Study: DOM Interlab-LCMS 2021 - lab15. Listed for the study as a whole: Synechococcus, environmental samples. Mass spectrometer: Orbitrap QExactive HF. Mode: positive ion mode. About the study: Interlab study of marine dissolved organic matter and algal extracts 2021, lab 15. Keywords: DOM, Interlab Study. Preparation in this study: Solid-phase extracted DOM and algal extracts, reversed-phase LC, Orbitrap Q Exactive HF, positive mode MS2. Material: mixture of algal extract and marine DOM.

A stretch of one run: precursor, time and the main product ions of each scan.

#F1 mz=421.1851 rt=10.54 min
421.184 100 / 389.158 9 / 283.133 4 / 265.122 4 / 241.122 6 / 219.182 6 / 161.096 4 / 159.117 4 / 157.102 4 / 145.101 4

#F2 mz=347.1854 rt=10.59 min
347.183 100 / 329.172 9 / 315.157 9 / 301.179 9 / 287.163 14 / 287.127 15 / 273.149 9 / 269.154 8 / 269.118 10 / 227.107 12

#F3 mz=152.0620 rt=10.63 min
152.062 100 / 124.084 2 / 124.076 1 / 120.947 1 / 96.089 2 / 96.081 2 / 82.074 1 / 81.071 1 / 79.984 2 / 50.916 1

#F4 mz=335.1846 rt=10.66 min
335.183 100 / 307.132 3 / 303.157 4 / 275.162 4 / 275.142 6 / 275.127 3 / 275.107 3 / 261.128 4 / 243.102 3 / 215.107 3

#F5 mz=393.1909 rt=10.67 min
393.189 100 / 375.229 12 / 375.196 7 / 361.164 7 / 333.186 7 / 333.169 6 / 333.148 9 / 255.138 7 / 213.128 7 / 121.040 7

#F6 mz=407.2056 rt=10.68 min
407.205 100 / 347.186 6 / 347.165 5 / 303.338 10 / 269.117 6 / 241.123 6 / 185.097 7 / 149.096 6 / 135.081 6 / 119.086 7

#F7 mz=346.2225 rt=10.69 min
328.195 67 / 328.161 81 / 314.176 69 / 314.141 79 / 286.150 72 / 286.109 54 / 272.135 61 / 270.279 100 / 240.146 60 / 70.066 76

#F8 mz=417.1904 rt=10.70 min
417.189 100 / 385.164 5 / 357.168 8 / 357.133 4 / 343.154 4 / 339.158 5 / 325.143 4 / 297.149 4 / 283.133 5 / 279.138 4

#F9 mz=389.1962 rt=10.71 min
389.195 100 / 357.169 9 / 357.131 8 / 329.173 9 / 329.136 9 / 297.148 6 / 269.153 7 / 269.117 8 / 255.138 6 / 241.123 6

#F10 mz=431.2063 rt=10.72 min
431.204 100 / 413.195 7 / 399.144 4 / 371.184 7 / 371.147 5 / 353.175 4 / 325.143 4 / 311.165 4 / 311.128 4 / 279.138 4

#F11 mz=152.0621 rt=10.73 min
152.062 100 / 134.105 3 / 124.120 2 / 124.084 3 / 124.076 1 / 110.105 3 / 110.069 1 / 110.060 2 / 106.074 2 / 96.089 2

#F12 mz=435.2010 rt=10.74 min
435.199 100 / 303.343 5 / 297.148 5 / 283.133 5 / 269.117 5 / 227.107 4 / 157.101 5 / 109.065 5 / 107.086 6 / 95.086 5

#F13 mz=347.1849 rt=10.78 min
347.183 100 / 329.172 8 / 315.157 8 / 287.163 12 / 287.127 14 / 269.154 7 / 269.118 8 / 255.138 9 / 241.122 7 / 227.107 8

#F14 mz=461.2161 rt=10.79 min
461.215 100 / 429.192 5 / 383.186 5 / 369.169 5 / 303.348 5 / 303.327 6 / 215.107 5 / 135.081 5 / 109.102 5 / 109.065 5

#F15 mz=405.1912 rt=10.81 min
405.189 100 / 373.163 6 / 327.159 4 / 313.144 4 / 303.334 5 / 295.133 4 / 285.149 4 / 211.112 5 / 133.102 4 / 119.086 4

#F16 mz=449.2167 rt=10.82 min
449.215 100 / 417.190 8 / 303.333 7 / 289.293 6 / 265.122 4 / 239.000 4 / 219.029 7 / 161.096 5 / 133.101 4 / 119.086 4

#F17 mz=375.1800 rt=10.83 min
375.179 100 / 357.167 6 / 343.153 8 / 315.157 9 / 315.120 6 / 297.148 5 / 283.132 6 / 269.153 5 / 255.138 5 / 241.122 5

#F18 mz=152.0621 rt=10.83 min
152.062 100 / 135.972 1 / 124.084 2 / 111.045 1 / 110.069 1 / 109.102 1 / 106.074 2 / 96.090 2 / 95.086 1 / 82.074 1

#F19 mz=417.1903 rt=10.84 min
417.189 100 / 399.180 6 / 385.164 5 / 381.169 4 / 357.169 5 / 353.174 4 / 335.165 4 / 331.153 4 / 313.142 4 / 285.149 6

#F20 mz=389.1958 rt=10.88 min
389.194 100 / 371.184 7 / 357.169 8 / 329.172 8 / 329.135 7 / 315.156 5 / 297.148 6 / 269.117 8 / 255.138 6 / 241.123 6

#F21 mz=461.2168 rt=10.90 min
461.215 100 / 443.243 4 / 429.190 5 / 401.195 4 / 303.331 7 / 161.096 4 / 159.081 3 / 121.102 4 / 119.086 5 / 109.102 4

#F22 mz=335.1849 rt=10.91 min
335.183 100 / 317.154 2 / 307.134 2 / 303.157 2 / 289.160 2 / 275.164 2 / 275.143 4 / 275.107 3 / 261.128 2 / 215.107 2

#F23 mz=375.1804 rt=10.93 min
375.179 100 / 357.167 6 / 343.153 8 / 315.157 9 / 315.121 7 / 301.142 6 / 297.149 5 / 269.153 5 / 255.138 6 / 241.122 7

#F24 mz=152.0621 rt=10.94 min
152.062 100 / 134.105 2 / 124.113 1 / 124.076 1 / 110.105 2 / 110.060 1 / 109.065 1 / 106.074 2 / 96.089 1 / 82.074 1

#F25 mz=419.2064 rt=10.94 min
419.205 100 / 387.181 3 / 359.186 3 / 341.174 3 / 327.157 4 / 285.149 3 / 267.138 3 / 173.097 3 / 137.046 6 / 133.102 3

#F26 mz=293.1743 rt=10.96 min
293.173 100 / 275.143 4 / 265.159 5 / 265.122 5 / 261.149 4 / 251.143 4 / 251.107 3 / 247.148 4 / 233.133 6 / 233.118 4

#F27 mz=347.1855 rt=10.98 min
347.183 100 / 329.173 7 / 315.158 8 / 315.121 6 / 287.163 11 / 287.128 9 / 273.147 7 / 269.154 6 / 255.138 5 / 241.123 6

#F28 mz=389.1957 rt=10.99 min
389.194 100 / 371.182 4 / 357.170 6 / 329.173 8 / 329.136 5 / 315.157 5 / 297.148 4 / 269.154 6 / 269.117 5 / 255.138 4

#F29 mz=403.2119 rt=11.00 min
403.210 100 / 385.200 6 / 371.185 7 / 371.147 5 / 343.188 5 / 343.152 10 / 283.169 5 / 269.154 5 / 265.122 5 / 251.142 5

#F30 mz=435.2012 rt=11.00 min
435.199 100 / 303.337 10 / 218.184 6 / 215.107 4 / 195.117 4 / 187.112 5 / 185.097 4 / 173.096 4 / 149.096 5 / 133.101 5

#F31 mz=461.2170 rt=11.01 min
461.215 100 / 429.190 5 / 401.197 5 / 303.340 5 / 267.138 4 / 211.112 3 / 173.096 3 / 133.101 4 / 123.081 4 / 119.086 4

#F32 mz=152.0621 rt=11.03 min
152.062 100 / 134.105 2 / 124.084 2 / 124.076 2 / 112.954 1 / 110.105 2 / 96.090 1 / 95.086 1 / 82.074 2 / 59.072 1

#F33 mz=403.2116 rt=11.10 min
403.210 100 / 385.198 5 / 385.162 4 / 371.184 6 / 371.148 8 / 343.189 6 / 343.152 8 / 297.148 5 / 237.128 5 / 199.112 4

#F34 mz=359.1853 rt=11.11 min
359.183 100 / 327.159 10 / 299.164 12 / 299.127 8 / 285.148 8 / 281.154 8 / 267.138 7 / 239.143 6 / 239.107 6 / 225.128 7

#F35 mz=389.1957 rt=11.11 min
389.195 100 / 371.184 5 / 357.169 6 / 329.172 7 / 329.137 5 / 311.164 5 / 283.133 4 / 269.153 4 / 241.122 4 / 237.127 5

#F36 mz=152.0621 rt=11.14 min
152.062 100 / 134.069 1 / 134.060 1 / 124.084 2 / 110.105 3 / 110.060 1 / 106.074 1 / 96.089 2 / 95.086 2 / 90.980 1

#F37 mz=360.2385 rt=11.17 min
328.190 56 / 328.157 50 / 303.344 60 / 300.167 100 / 300.132 49 / 270.279 46 / 226.131 57 / 216.138 44 / 109.101 45 / 88.076 41

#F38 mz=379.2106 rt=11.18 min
379.210 100 / 361.180 3 / 333.185 3 / 319.172 4 / 319.153 2 / 319.136 4 / 305.155 4 / 303.337 3 / 249.128 2 / 171.117 2

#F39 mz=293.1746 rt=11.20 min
293.173 100 / 265.159 4 / 265.122 4 / 261.148 4 / 251.143 3 / 247.149 3 / 233.153 3 / 233.133 5 / 233.118 3 / 233.096 3

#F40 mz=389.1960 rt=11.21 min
389.194 100 / 371.183 5 / 357.169 6 / 329.173 6 / 315.158 5 / 297.148 5 / 269.154 4 / 269.117 4 / 255.139 3 / 199.112 3

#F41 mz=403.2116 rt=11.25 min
403.210 100 / 385.201 6 / 371.185 9 / 343.189 6 / 325.180 5 / 297.148 6 / 265.122 5 / 161.096 5 / 134.027 5 / 95.086 5

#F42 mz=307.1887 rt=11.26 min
307.188 100 / 303.334 2 / 289.159 1 / 279.174 2 / 279.138 3 / 275.164 2 / 251.143 2 / 247.148 2 / 247.133 2 / 247.112 2

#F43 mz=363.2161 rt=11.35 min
363.215 100 / 331.153 2 / 303.159 2 / 303.138 3 / 289.159 2 / 275.143 2 / 261.128 2 / 225.127 2 / 173.096 2 / 161.096 2

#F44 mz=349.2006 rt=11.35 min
349.199 100 / 331.169 3 / 321.185 3 / 317.175 3 / 289.159 4 / 289.143 3 / 289.122 4 / 275.143 4 / 261.127 3 / 201.127 3

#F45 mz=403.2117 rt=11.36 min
403.209 100 / 371.183 5 / 371.149 3 / 343.190 3 / 325.180 3 / 311.127 3 / 283.132 3 / 223.112 3 / 133.101 3 / 119.086 3

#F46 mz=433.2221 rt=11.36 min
433.220 100 / 401.196 5 / 303.341 5 / 239.106 3 / 220.004 3 / 199.112 3 / 147.081 3 / 121.102 4 / 107.086 4 / 95.086 3

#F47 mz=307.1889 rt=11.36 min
307.189 100 / 289.160 2 / 279.137 2 / 275.200 2 / 275.164 2 / 247.149 2 / 247.133 2 / 247.112 2 / 233.133 2 / 191.144 1

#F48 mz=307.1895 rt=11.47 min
307.189 100 / 289.180 3 / 289.159 2 / 279.175 2 / 279.138 3 / 275.200 2 / 275.164 2 / 265.122 2 / 247.148 4 / 247.112 3

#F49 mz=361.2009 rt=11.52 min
361.199 100 / 343.188 5 / 329.175 7 / 301.179 6 / 301.143 5 / 287.164 7 / 283.170 5 / 269.154 5 / 255.138 4 / 199.112 5

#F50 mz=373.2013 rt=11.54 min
373.200 100 / 355.189 5 / 341.175 7 / 341.137 5 / 313.179 9 / 313.143 6 / 299.163 5 / 295.169 5 / 253.159 5 / 253.123 5

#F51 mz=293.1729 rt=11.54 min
293.173 100 / 275.200 1 / 275.165 1 / 265.158 2 / 265.122 2 / 251.143 2 / 247.148 2 / 233.132 2 / 233.117 1 / 81.071 1

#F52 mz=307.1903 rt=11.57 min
307.189 100 / 289.180 5 / 289.159 3 / 279.194 4 / 279.138 4 / 275.200 5 / 275.164 5 / 247.149 5 / 247.112 3 / 95.086 3

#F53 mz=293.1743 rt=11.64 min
293.173 100 / 275.201 10 / 275.143 9 / 265.159 10 / 265.122 8 / 251.143 9 / 247.148 8 / 233.133 12 / 95.086 8 / 81.071 8

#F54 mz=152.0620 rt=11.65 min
152.062 100 / 125.861 2 / 124.084 3 / 124.076 2 / 110.105 3 / 110.069 1 / 109.102 2 / 96.089 4 / 95.050 1 / 93.070 1

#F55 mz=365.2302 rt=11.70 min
365.230 100 / 347.201 1 / 347.164 1 / 333.186 1 / 319.206 1 / 305.191 2 / 305.154 2 / 303.338 2 / 291.138 1 / 277.160 1

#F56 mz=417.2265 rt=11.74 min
417.225 100 / 399.217 4 / 385.199 5 / 325.144 4 / 175.112 3 / 161.096 3 / 145.101 3 / 121.102 3 / 109.102 4 / 95.086 3

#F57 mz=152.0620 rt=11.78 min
152.062 100 / 124.084 2 / 124.076 3 / 111.081 3 / 110.105 3 / 110.069 2 / 96.089 4 / 96.053 2 / 95.086 3 / 82.074 2

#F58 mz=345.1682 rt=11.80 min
345.168 100 / 327.195 4 / 313.179 4 / 313.143 3 / 285.184 5 / 285.148 5 / 271.169 4 / 271.134 3 / 225.127 3 / 95.086 3

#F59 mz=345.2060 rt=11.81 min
345.204 100 / 327.196 3 / 313.179 5 / 313.142 3 / 285.185 4 / 285.149 5 / 271.169 4 / 239.143 3 / 229.122 3 / 211.112 3

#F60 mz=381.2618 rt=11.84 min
381.262 100 / 363.234 1 / 363.195 1 / 349.180 1 / 335.200 1 / 321.185 2 / 321.149 1 / 307.170 2 / 303.337 1 / 145.043 2

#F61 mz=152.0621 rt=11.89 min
152.062 100 / 134.105 2 / 124.084 3 / 124.076 2 / 110.105 2 / 108.090 1 / 106.074 1 / 96.090 2 / 82.074 2 / 81.071 2

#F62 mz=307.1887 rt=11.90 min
307.188 100 / 289.179 1 / 279.194 1 / 275.201 2 / 265.159 1 / 247.148 1 / 218.855 1 / 151.112 1 / 95.086 1 / 81.071 1

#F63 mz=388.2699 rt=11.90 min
356.222 65 / 307.273 56 / 303.347 100 / 303.329 84 / 224.740 58 / 198.137 49 / 169.983 57 / 169.077 52 / 136.172 47 / 95.086 81

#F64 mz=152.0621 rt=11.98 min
152.062 100 / 124.084 2 / 111.044 2 / 110.105 3 / 110.069 2 / 109.102 2 / 96.090 3 / 96.053 2 / 95.086 2 / 82.074 2

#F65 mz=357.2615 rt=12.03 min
357.262 100 / 339.230 1 / 339.196 2 / 329.174 2 / 325.144 1 / 303.338 2 / 297.185 2 / 297.148 1 / 283.169 2 / 218.150 1

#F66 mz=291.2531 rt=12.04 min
273.185 100 / 263.201 48 / 135.117 87 / 121.102 85 / 119.086 54 / 109.102 54 / 107.086 60 / 95.086 64 / 93.070 55 / 81.071 84

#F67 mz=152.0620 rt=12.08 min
152.062 100 / 134.105 1 / 124.084 2 / 110.105 1 / 110.069 1 / 110.061 1 / 106.074 2 / 96.089 2 / 95.086 2 / 82.074 2

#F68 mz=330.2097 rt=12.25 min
330.211 100 / 312.204 8 / 303.347 19 / 303.326 9 / 270.189 6 / 270.157 6 / 262.898 6 / 227.143 6 / 224.153 6 / 136.832 6

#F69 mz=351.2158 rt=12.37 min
351.215 100 / 333.184 2 / 319.170 2 / 303.344 2 / 291.176 3 / 291.138 1 / 277.160 2 / 263.144 1 / 218.937 2 / 157.101 2

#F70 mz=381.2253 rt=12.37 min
381.225 100 / 363.233 1 / 349.218 1 / 349.180 1 / 335.202 1 / 321.205 1 / 321.185 2 / 321.149 1 / 145.043 2 / 129.048 1

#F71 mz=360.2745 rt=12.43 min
342.318 27 / 342.249 24 / 328.228 27 / 317.187 26 / 317.098 34 / 303.337 100 / 134.104 23 / 95.086 37 / 85.068 21 / 80.050 33

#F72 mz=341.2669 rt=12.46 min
341.267 100 / 323.200 2 / 309.184 1 / 281.154 2 / 267.175 1 / 199.112 1 / 171.117 1 / 157.101 1 / 133.101 1 / 81.070 1

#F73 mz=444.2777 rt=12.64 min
444.279 100 / 400.212 8 / 303.341 12 / 270.279 22 / 224.743 8 / 199.169 10 / 166.073 10 / 164.144 15 / 144.066 17 / 133.102 11

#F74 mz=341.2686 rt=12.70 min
341.266 100 / 323.237 11 / 323.203 9 / 281.190 9 / 281.153 9 / 219.022 9 / 145.101 9 / 133.101 10 / 95.086 9 / 81.070 10

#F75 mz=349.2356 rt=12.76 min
349.236 100 / 317.211 3 / 159.117 2 / 123.117 2 / 121.101 2 / 119.086 2 / 109.101 3 / 107.086 2 / 95.086 3 / 81.071 2

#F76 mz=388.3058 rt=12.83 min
356.295 73 / 356.258 33 / 356.225 36 / 303.330 98 / 218.970 69 / 218.957 100 / 185.819 34 / 174.807 32 / 118.069 33 / 108.081 73

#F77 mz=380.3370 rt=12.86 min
303.338 100 / 286.901 22 / 175.021 25 / 73.020 21

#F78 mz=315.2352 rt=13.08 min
315.232 100 / 185.132 5 / 173.133 5 / 159.117 5 / 147.117 5 / 133.101 5 / 131.086 5 / 121.102 5 / 119.086 5 / 95.086 6

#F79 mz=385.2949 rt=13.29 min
385.293 100 / 367.264 5 / 353.211 6 / 303.346 6 / 268.264 4 / 173.133 6 / 173.096 4 / 121.101 5 / 119.086 4 / 95.086 6

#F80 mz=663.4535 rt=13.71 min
663.453 13 / 607.391 38 / 551.328 58 / 495.266 100 / 439.203 66 / 383.141 43 / 327.078 20 / 303.343 3 / 57.071 6

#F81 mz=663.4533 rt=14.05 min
663.453 10 / 607.391 37 / 551.328 51 / 495.266 100 / 439.203 64 / 383.141 39 / 327.078 16 / 303.337 6 / 57.071 7

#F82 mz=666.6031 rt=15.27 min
643.587 17 / 414.321 5 / 391.306 19 / 303.332 6 / 218.005 4 / 194.030 18 / 178.035 7 / 171.014 100 / 155.019 19 / 153.004 4

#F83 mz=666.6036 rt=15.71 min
643.588 24 / 414.322 5 / 407.301 4 / 391.306 25 / 212.041 4 / 194.030 18 / 178.035 5 / 171.014 100 / 155.019 23 / 153.004 4

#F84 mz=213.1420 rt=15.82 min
213.142 100 / 197.111 7 / 195.131 14 / 179.100 4 / 148.943 1 / 147.022 1 / 145.043 16 / 131.027 2 / 129.048 8

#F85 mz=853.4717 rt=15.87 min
853.471 100 / 627.460 5 / 597.231 17 / 583.252 74 / 329.028 28 / 315.191 12 / 301.212 4 / 288.997 5 / 270.986 21 / 198.965 4

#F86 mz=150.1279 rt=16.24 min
150.128 100 / 146.974 4 / 144.983 14 / 142.967 2 / 141.959 2 / 140.951 15 / 126.972 8 / 119.951 2 / 118.943 3 / 67.936 8

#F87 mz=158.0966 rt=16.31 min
158.097 100 / 152.983 5 / 143.040 2 / 135.970 2 / 134.973 19 / 125.003 2 / 120.024 9 / 116.962 6 / 102.092 9 / 75.936 2

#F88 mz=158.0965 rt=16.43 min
158.097 100 / 152.983 4 / 143.040 2 / 134.973 14 / 125.003 2 / 120.024 8 / 116.962 4 / 111.957 2 / 102.092 10 / 75.936 1

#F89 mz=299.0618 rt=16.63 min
299.062 100 / 283.030 6 / 239.143 3 / 225.091 3 / 189.009 3 / 70.963 2 / 64.964 2

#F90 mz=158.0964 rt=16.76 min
158.097 100 / 152.983 2 / 139.982 1 / 135.970 1 / 134.973 8 / 120.024 4 / 116.962 2 / 102.092 10 / 75.936 1 / 57.071 2
